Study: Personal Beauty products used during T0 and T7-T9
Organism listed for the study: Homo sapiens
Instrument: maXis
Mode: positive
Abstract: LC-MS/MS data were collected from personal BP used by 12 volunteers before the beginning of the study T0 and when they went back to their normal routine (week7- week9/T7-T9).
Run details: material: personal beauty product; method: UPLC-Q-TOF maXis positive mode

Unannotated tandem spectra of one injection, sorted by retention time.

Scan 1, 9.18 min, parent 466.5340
80.948:16 133.084:23 166.091:18 186.226:17 222.132:14 270.316:17 284.850:16 333.997:19 385.294:18 421.053:18 449.392:24 450.869:15 451.460:16 466.535:100

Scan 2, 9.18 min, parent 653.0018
111.115:83 113.136:89 137.129:88 184.893:94 221.125:88 277.165:92 299.960:82 331.196:98 347.186:86 394.255:89 500.527:77 583.328:83 650.518:73 651.475:100

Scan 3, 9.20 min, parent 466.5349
127.151:22 158.964:16 175.103:18 242.288:17 243.288:20 270.320:33 299.361:16 317.950:18 342.821:15 372.805:17 382.762:16 420.791:16 460.468:18 466.537:100

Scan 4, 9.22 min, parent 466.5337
90.973:10 133.092:10 172.140:10 214.250:8 226.191:8 232.208:10 239.149:11 242.287:9 268.298:10 270.319:9 283.178:8 350.874:9 352.802:11 466.531:100

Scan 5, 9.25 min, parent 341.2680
102.090:30 107.963:30 116.106:24 118.968:38 162.909:16 170.997:34 176.989:19 178.904:24 248.100:17 267.186:20 284.820:35 296.294:20 339.257:31 341.264:100

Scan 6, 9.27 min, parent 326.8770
80.946:31 90.976:75 126.026:28 147.014:29 158.965:100 184.891:55 238.878:28 256.885:30 258.976:30 261.915:27 263.898:30 264.072:29 285.814:28 325.274:43

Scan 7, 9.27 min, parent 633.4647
97.101:43 109.103:45 158.962:36 212.143:42 214.047:42 226.958:40 276.818:37 352.808:37 373.225:48 373.716:40 374.716:36 383.694:44 631.476:68 633.459:100

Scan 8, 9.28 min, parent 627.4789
85.102:58 109.103:46 117.089:42 184.892:100 190.903:54 226.961:49 306.058:44 351.363:51 373.105:44 373.218:67 399.818:66 485.702:48 591.820:55 624.518:43

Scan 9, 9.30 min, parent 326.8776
90.973:36 147.016:41 148.965:47 158.964:46 215.896:100 220.865:35 222.864:39 223.854:41 233.898:45 240.879:40 261.894:97 276.884:52 300.783:48 325.270:39

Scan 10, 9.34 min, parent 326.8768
90.979:81 156.137:38 168.046:37 189.969:43 212.873:46 243.885:54 261.897:55 263.887:71 279.905:100 281.922:44 294.213:39 309.202:44 325.237:46 325.271:43

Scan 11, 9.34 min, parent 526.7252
90.975:37 107.963:38 178.062:46 185.887:40 190.905:100 206.925:42 208.915:42 281.898:33 282.272:32 320.864:33 361.862:35 457.716:49 485.766:44 486.235:34

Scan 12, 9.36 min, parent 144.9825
103.955:82 104.042:20 121.967:88 131.963:100 144.982:86

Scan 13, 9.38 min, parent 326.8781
90.979:100 158.968:81 159.971:47 179.862:48 184.891:52 204.855:50 243.889:79 251.903:54 261.137:49 261.895:73 263.858:46 279.910:47 281.914:53 325.270:85

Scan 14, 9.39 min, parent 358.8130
90.065:59 150.091:47 186.234:46 190.900:100 191.911:44 193.012:46 215.883:49 216.924:46 248.796:45 251.865:39 317.252:36 318.230:39 324.804:42 357.309:43

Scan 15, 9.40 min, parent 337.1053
140.069:28 168.039:55 203.057:21 226.958:26 238.881:19 268.816:19 289.885:20 296.345:25 319.281:22 321.231:31 321.323:40 335.226:20 335.259:39 337.103:100

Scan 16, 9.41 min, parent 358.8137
117.962:46 151.067:45 163.076:36 182.890:46 184.893:33 190.903:100 191.898:28 284.263:37 312.828:28 341.869:31 356.295:34 357.130:29 357.192:28 357.286:46

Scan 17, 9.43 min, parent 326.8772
90.977:100 158.962:45 172.937:36 230.959:30 232.857:28 238.875:35 245.885:26 261.895:51 281.909:25 282.824:43 284.812:26 296.859:26 304.918:29 325.274:46

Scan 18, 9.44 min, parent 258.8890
90.976:100 117.966:38 236.249:24 253.914:51 257.165:57 257.194:24 257.261:24

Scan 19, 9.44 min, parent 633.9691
118.035:61 165.170:55 166.094:63 210.121:54 243.121:50 305.012:49 359.217:58 360.854:62 373.213:53 373.705:52 395.188:57 630.974:100 632.348:64 633.974:55

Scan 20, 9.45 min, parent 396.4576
90.974:2 158.963:2 178.110:2 190.904:3 200.868:2 207.888:2 226.948:4 227.953:2 282.219:2 320.383:2 323.260:3 355.249:2 394.348:32 396.457:100

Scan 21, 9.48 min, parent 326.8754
90.978:90 108.955:28 116.970:27 158.965:28 190.902:23 202.870:25 202.890:26 240.876:22 258.883:25 261.896:24 268.155:32 280.915:31 284.813:28 325.266:100

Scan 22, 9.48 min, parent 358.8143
90.973:31 158.964:29 163.073:100 171.085:31 184.885:53 190.907:54 191.026:57 191.903:42 195.000:28 324.814:28 357.222:35 357.267:34

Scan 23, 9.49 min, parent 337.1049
97.099:35 152.099:27 184.893:22 208.915:21 266.124:6 296.150:34 319.274:21 319.299:23 337.102:100

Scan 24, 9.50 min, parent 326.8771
90.977:78 115.966:45 158.963:100 171.999:51 176.968:38 181.948:40 215.883:38 242.146:36 244.882:44 245.891:37 262.910:47 263.897:38 284.914:40 325.266:38

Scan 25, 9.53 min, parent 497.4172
107.967:5 158.963:12 171.020:5 220.850:4 226.949:5 254.262:7 258.899:7 282.818:5 284.173:5 284.817:9 326.874:5 449.161:5 494.361:5 497.416:100

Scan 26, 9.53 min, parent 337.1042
125.081:25 190.913:14 198.074:17 226.215:29 242.848:25 268.855:18 269.961:18 278.988:14 298.282:21 320.287:34 337.105:100

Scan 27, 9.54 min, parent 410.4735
176.012:36 181.945:28 190.895:25 221.137:22 226.213:44 227.221:27 240.907:28 300.121:26 301.186:22 304.834:23 328.793:19 372.713:37 372.786:23 410.469:100

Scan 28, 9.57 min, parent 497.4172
80.953:3 158.965:2 190.932:3 225.946:2 232.129:2 244.226:2 254.245:2 326.867:2 328.807:2 380.820:2 437.370:3 454.428:3 454.510:3 497.416:100

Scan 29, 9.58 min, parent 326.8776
90.977:81 115.114:33 124.094:52 128.959:39 129.052:32 158.965:100 162.914:51 190.905:42 249.897:39 260.812:43 279.906:35 284.806:43 302.824:34 310.308:34

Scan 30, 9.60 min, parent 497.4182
90.978:21 158.973:11 162.903:15 190.903:11 226.222:13 254.253:12 284.816:10 327.889:12 346.790:12 362.922:13 382.327:11 494.561:12 495.516:12 497.420:100

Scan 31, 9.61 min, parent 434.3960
132.987:4 162.911:4 184.889:14 190.021:6 206.926:7 218.926:5 226.955:4 252.867:4 266.250:5 295.094:4 321.887:5 322.793:4 426.956:4 434.398:100

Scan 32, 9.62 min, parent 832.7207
97.101:11 109.097:6 117.088:5 166.163:5 173.081:6 197.074:5 216.924:6 283.263:100 284.266:13 307.265:9 394.805:5 423.259:6 434.399:5 832.719:40

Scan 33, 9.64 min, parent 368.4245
90.977:5 132.987:4 158.967:3 160.910:4 184.894:3 198.864:3 227.917:5 279.308:4 299.829:3 318.369:3 322.315:3 326.792:4 366.674:4 368.425:100

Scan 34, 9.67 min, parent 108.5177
108.054:78 108.519:100

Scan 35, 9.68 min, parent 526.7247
140.069:60 158.962:81 188.908:50 190.902:57 208.910:53 216.924:52 252.879:100 315.969:50 324.803:46 344.776:49 374.193:49 396.917:59 411.933:49 483.369:48

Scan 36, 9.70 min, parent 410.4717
80.952:17 107.968:20 132.984:20 182.896:28 185.132:14 195.125:15 222.873:19 243.953:18 250.184:22 297.819:19 363.313:16 383.764:17 407.475:17 410.470:100

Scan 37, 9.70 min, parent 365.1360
80.952:93 90.975:90 158.963:57 179.087:55 182.899:53 198.864:51 226.956:52 252.875:53 292.800:62 296.869:53 321.053:42 341.175:51 363.290:40 365.138:100

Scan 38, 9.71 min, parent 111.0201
75.974:54 97.022:54 98.005:100 100.014:51 109.021:62 111.023:54

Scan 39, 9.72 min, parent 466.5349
87.046:13 90.973:12 117.093:14 156.931:12 158.962:12 184.216:14 231.194:10 270.325:12 286.002:11 298.860:10 352.809:21 424.753:14 428.741:11 466.533:100

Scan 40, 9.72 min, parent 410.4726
90.973:22 106.949:14 158.964:20 178.120:16 190.906:22 206.892:20 216.924:21 226.955:16 242.861:15 314.190:15 342.870:15 365.214:17 393.325:16 410.472:100

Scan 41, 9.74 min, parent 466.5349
133.085:12 158.969:22 250.882:10 270.307:13 284.818:10 294.957:11 296.869:10 401.174:10 423.844:10 440.252:11 446.380:10 451.540:14 464.517:10 466.531:100

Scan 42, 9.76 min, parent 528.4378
107.963:7 185.884:11 226.952:19 284.303:8 306.286:8 322.782:8 328.263:12 391.863:8 404.762:8 407.249:9 431.412:8 454.943:8 459.382:8 528.438:100

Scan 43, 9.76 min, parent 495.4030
90.984:14 120.984:13 158.965:27 162.904:15 190.910:12 230.053:13 238.902:13 265.210:17 284.800:13 285.811:12 289.909:16 390.754:17 480.392:15 495.399:100

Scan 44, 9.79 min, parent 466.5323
90.977:11 214.248:12 228.954:11 240.269:13 262.856:13 267.167:10 295.214:13 315.881:11 329.259:13 341.929:13 342.815:10 380.748:10 458.807:13 466.539:100

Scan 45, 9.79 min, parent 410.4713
107.968:13 158.965:15 162.978:16 173.120:18 185.931:12 186.965:13 190.014:15 205.080:19 270.315:13 310.155:14 339.162:14 350.384:16 363.317:13 410.475:100

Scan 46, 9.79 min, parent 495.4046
107.966:37 120.989:44 158.966:100 159.966:46 242.248:53 265.962:51 268.817:38 272.949:38 312.828:49 320.772:37 378.824:54 449.368:37 468.800:37 495.403:92

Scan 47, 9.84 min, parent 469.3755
162.911:33 258.887:25 285.811:24 293.801:40 302.821:30 349.227:24 350.953:23 420.792:28 421.747:25 422.315:28 465.512:28 466.536:88 467.541:100 469.381:34

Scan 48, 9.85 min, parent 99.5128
88.007:100 97.010:82

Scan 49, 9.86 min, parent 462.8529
82.942:26 96.083:26 107.968:24 115.157:27 118.089:31 128.951:23 158.965:68 226.952:100 284.810:25 285.824:26 308.336:24 326.887:37 327.882:28 461.314:24

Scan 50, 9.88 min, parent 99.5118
80.939:98 97.007:100

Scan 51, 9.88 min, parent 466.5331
85.099:9 158.963:8 184.886:16 185.887:9 242.275:8 246.939:8 270.309:10 284.816:9 297.818:8 298.343:9 312.834:8 354.795:12 421.346:8 466.534:100

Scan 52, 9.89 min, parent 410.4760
186.030:28 188.907:26 205.079:24 226.960:32 240.906:27 243.943:32 275.899:29 302.219:28 336.300:27 363.305:18 364.363:22 391.812:26 408.272:22 410.472:100

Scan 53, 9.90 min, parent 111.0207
88.004:84 88.998:94 97.007:92 100.012:57 109.016:100

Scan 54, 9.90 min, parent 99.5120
80.937:47 88.006:100 97.016:16 97.036:17

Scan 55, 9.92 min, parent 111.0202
86.940:70 88.003:18 97.010:76 97.114:14 98.965:100 100.012:60 101.012:89 101.092:55 106.018:91 109.009:79

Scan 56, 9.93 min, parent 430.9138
90.974:11 90.987:16 158.965:40 158.985:21 167.035:12 184.899:14 212.905:11 226.951:100 282.192:10 290.007:11 312.163:14 320.856:11 347.794:11 362.922:19

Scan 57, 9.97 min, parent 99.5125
74.939:7 78.999:9 79.017:12 83.997:7 87.004:25 88.003:39 88.023:25 89.003:18 92.948:5 96.009:11 97.010:100 97.029:33 98.007:25

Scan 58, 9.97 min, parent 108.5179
86.008:20 87.003:57 88.022:22 89.126:10 89.963:10 90.063:12 90.950:23 91.024:20 96.008:40 97.008:22 98.014:100 99.950:12 100.011:17 106.016:23

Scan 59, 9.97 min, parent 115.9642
74.939:31 83.034:27 92.946:22 95.999:28 97.951:22 98.960:27 99.948:21 115.963:100

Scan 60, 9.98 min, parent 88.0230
74.940:59 77.927:47 86.006:58 88.023:100

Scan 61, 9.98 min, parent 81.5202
79.018:100

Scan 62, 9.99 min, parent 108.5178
77.998:23 86.007:42 87.003:78 89.010:11 90.947:42 95.012:14 96.009:100 97.007:14 97.032:13 97.110:12 97.953:13 98.014:41 99.012:14 100.092:11

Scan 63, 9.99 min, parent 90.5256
78.927:7 79.018:37 87.004:15 88.023:100 89.002:7

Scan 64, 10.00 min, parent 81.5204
79.017:100 79.912:89
